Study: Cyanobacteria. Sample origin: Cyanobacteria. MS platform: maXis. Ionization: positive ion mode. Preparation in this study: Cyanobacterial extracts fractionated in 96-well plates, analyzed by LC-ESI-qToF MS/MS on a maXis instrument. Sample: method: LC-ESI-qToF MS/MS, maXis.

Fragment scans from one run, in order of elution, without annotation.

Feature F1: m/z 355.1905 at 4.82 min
strong (>30%): 355.1918
medium (5-30%): 97.0627 123.1185 143.0907 152.1064 167.0932 170.0935 174.1118 188.1260 194.1602 215.0586 265.0775 277.1833 279.1679 287.9114 296.1558 307.1597 326.1871 336.2906 348.1550 352.7004 353.2987

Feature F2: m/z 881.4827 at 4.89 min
strong (>30%): 244.1338 245.1341 436.2776 468.2703 469.2766 881.4841
medium (5-30%): 118.8908 132.0761 223.1420 262.1430 305.1624 318.1943 344.2598 422.2076 437.2792 456.2681 466.2652 467.2638 473.2848 494.2700 619.3601 879.4375

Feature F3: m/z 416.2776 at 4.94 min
strong (>30%): 179.0905 414.3001 416.2762
medium (5-30%): 117.0717 127.1479 133.1037 143.0905 144.0898 145.1034 168.1003 180.0982 185.1308 206.1682 218.1599 271.9879 280.2243 339.2301 373.1191 396.2877 397.3358 413.2543 414.2466

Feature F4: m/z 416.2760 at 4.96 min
strong (>30%): 179.0916 414.2622 414.2966 416.2763
medium (5-30%): 105.0712 121.0643 129.0718 131.0836 138.1368 151.0854 166.0962 172.0900 173.0940 177.1262 180.0938 194.1461 252.0999 268.1416 277.2089 339.2386 388.2556 396.2841

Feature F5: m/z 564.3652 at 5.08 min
strong (>30%): 348.1783 478.2915 562.3511 564.3608
medium (5-30%): 88.9905 116.1100 175.0794 210.1541 217.0859 276.1186 280.1527 293.1423 360.3061 372.2473 459.2491 460.2776 461.1406 479.2926 480.1815 480.3053 508.3742 522.3080

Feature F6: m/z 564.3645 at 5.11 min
strong (>30%): 564.3637
medium (5-30%): 130.0801 194.1158 215.1490 232.0913 280.1447 289.1419 308.1546 348.1762 362.9253 377.8091 478.2919 479.2956 480.3073 494.2872 507.3696 519.9683 520.2270 526.3979 550.3907 561.4056 562.3512

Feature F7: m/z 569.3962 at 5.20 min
strong (>30%): 276.1213 280.1515 348.1749 349.1852 480.3071 481.3101 482.3242 483.3212 566.3596 567.3578 567.3752 569.3961
medium (5-30%): 125.0652 175.0377 179.0976 180.1379 213.1310 278.1407 302.1701 362.1869 432.2961 534.3683

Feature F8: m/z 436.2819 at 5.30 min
strong (>30%): 436.2823
weak (<5%): 146.1111 163.0682 188.0333 212.1528 214.0791 219.1261 235.2329 265.0970 272.2446 278.1115 289.0913 299.0985 301.1744 302.1767 342.2128 354.8906 381.2021 390.1450 403.2979 433.6996 434.2758

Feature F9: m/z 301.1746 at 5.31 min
strong (>30%): 301.1738
medium (5-30%): 120.0440 134.9764 139.1354 147.0774 150.0979 196.0898 198.1072 223.1304 225.1865 229.0558 233.1222 240.9882 241.9903 243.0720 282.2793 299.1123 299.1796
weak (<5%): 285.1785

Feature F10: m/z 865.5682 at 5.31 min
strong (>30%): 436.2820
medium (5-30%): 234.1100 235.1141 437.2849 438.2856 452.2775 453.2824
weak (<5%): 301.1729 434.2664 435.2696 454.2849

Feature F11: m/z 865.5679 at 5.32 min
strong (>30%): 436.2826 437.2856 452.2775
medium (5-30%): 234.1104 434.2639 438.2885 453.2818
weak (<5%): 431.2998 432.2890 435.2658 452.2018 454.2937 468.2708

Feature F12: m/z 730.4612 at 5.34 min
strong (>30%): 301.1758
medium (5-30%): 93.0714 116.0589 131.0925 221.0783 221.1230 222.1212 265.1299 297.1731 298.1498 302.0553 302.1786 320.1814 375.2381 379.7082 385.2276 390.2086 392.1651 435.2936 720.7637 728.4755 730.4657

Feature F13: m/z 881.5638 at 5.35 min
strong (>30%): 234.1102 452.2774
medium (5-30%): 434.2661 453.2793
weak (<5%): 235.1121 454.2847

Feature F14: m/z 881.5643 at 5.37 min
strong (>30%): 234.1097 452.2768 453.2802
medium (5-30%): 434.2660
weak (<5%): 208.0935 235.1128 435.2705 450.2608 454.2835

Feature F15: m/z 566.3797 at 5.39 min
strong (>30%): 566.3806
medium (5-30%): 480.3091 481.3098 564.3624
weak (<5%): 206.1160 207.1071 210.1469 278.1313 291.1389 292.1526 293.1588 346.1341 348.1799 352.0841 388.2406 404.2698 431.6835 478.2910 479.2954 482.3180 548.3258 563.3475

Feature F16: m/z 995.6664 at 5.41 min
strong (>30%): 566.3799 567.3853
medium (5-30%): 480.3091 564.3660 565.3659 568.3926 569.3965

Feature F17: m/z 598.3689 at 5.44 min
strong (>30%): 596.3550 598.3676
medium (5-30%): 173.0803 210.1438 234.1090 280.1903 291.1802 292.1512 292.1814 306.1672 310.1601 346.1957 347.2065 354.1872 380.2039 392.2086 432.3068 436.2984 452.2845 594.3416 594.3790 595.3690

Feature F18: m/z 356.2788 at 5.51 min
strong (>30%): 227.1279
medium (5-30%): 121.0660 165.0910 209.1153 228.1292 354.2599 356.2823
weak (<5%): 113.1335 122.0718 123.1274 135.1268 147.0945 193.0970 199.0666 229.1382 233.2318 245.1277 327.1831 339.2474

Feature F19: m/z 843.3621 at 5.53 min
strong (>30%): 281.0986 481.2085 567.2390 843.3600
medium (5-30%): 179.0998 299.1158 309.1248 367.1331 368.1323 385.1512 411.2763 434.2687 435.2682 452.2808 453.1672 471.1844 482.2008 557.2205 568.2424 653.2891 739.3181 740.3152

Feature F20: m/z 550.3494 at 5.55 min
strong (>30%): 550.3489
medium (5-30%): 115.9726 148.0781 154.0515 196.1451 206.0800 252.1820 264.1542 265.1539 278.1360 278.1673 310.2280 370.2412 381.2013 410.7253 476.3176 478.2950 479.2874 480.3075 547.3471 548.3262 548.3847

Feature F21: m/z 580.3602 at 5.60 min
strong (>30%): 580.3624
medium (5-30%): 206.0804 292.1510 320.1784 346.1998 578.3397 578.3809
weak (<5%): 166.0826 208.1309 237.1324 260.1238 276.1263 318.1682 362.1942 364.2577 432.2724 474.3186 494.2886 496.3010 506.3350 508.3299 562.3518

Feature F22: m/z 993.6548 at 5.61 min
strong (>30%): 564.3667 565.3690 566.3489 567.3721
medium (5-30%): 220.0887 278.1348 288.9290 306.1642 308.1449 309.1494 335.1983 339.1600 452.2747 455.3043 478.1693 552.3590 562.3502 568.3621 580.3568 581.3806 582.3728 667.7892

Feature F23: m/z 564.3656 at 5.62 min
strong (>30%): 564.3654
medium (5-30%): 192.0990 210.1443 220.0952 278.1722 279.1759 306.1711 478.2885 482.3146 510.3946 528.3983 544.4016 562.3500 562.4045
weak (<5%): 121.1027 133.1021 222.1067 307.1720 444.3414 480.3177 511.4010 561.3337

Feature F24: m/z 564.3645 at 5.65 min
strong (>30%): 564.3640
medium (5-30%): 192.1008 210.1467 212.1210 278.1432 278.1693 279.1703 341.2498 478.2967 479.2923 510.3923 511.3972 562.3507 562.4064
weak (<5%): 137.0593 211.1554 221.1048 222.1091 231.1732 292.1475 476.2721 528.4037

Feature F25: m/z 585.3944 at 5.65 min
strong (>30%): 260.1256 346.1955 347.1974 582.3708 585.3888
medium (5-30%): 141.0691 152.1036 206.0802 255.1170 261.1266 292.1540 348.2071 466.2936 475.3257 480.2975 481.3141 498.3127 552.3699 553.3585 582.2847 583.2781 583.3613

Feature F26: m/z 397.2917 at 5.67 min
strong (>30%): 397.2913
medium (5-30%): 113.0211 151.1260 191.0912 205.0867 218.1600 248.1685 254.1860 269.1694 281.2065 291.1216 297.1989 299.1650 311.2197 323.2153 324.2247 327.2220 363.3196 365.3406 379.2901 395.2233 395.2579

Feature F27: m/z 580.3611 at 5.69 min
strong (>30%): 362.1943 580.3614
medium (5-30%): 260.1237 276.1206 346.1978 363.1969 578.3397
weak (<5%): 210.1456 236.1230 277.1195 306.1843 328.1879 364.1919 462.2558 494.2838 496.3046 498.3193 548.3353 551.3626 552.3615 562.3564 578.3895

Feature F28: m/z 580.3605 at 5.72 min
strong (>30%): 362.1937 580.3597
medium (5-30%): 210.1446 276.1212 363.1994 578.3397
weak (<5%): 236.0876 260.1223 277.1232 278.1341 292.1463 302.1759 346.1980 364.2017 462.2658 494.2844 495.2837 548.3302 562.3515 564.3652 566.3721 577.3466

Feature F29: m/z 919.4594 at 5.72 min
strong (>30%): 362.1926 580.3580 919.4579
medium (5-30%): 95.0081 137.0630 195.1264 223.1331 226.1101 269.1890 285.1889 294.2166 343.2625 351.1750 408.1965 425.1945 437.2877 532.8452 538.3034 544.2072 583.2919 601.2958 789.9758

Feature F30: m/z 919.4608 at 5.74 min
strong (>30%): 580.3640 919.4626
medium (5-30%): 155.1059 170.1584 262.0853 341.1714 443.1935 466.3140 467.3289 491.2751 496.3259 542.3983 558.3127 565.9580 582.3842 726.2923 774.3716 793.2274 833.4973 874.9114 909.5398 917.4653
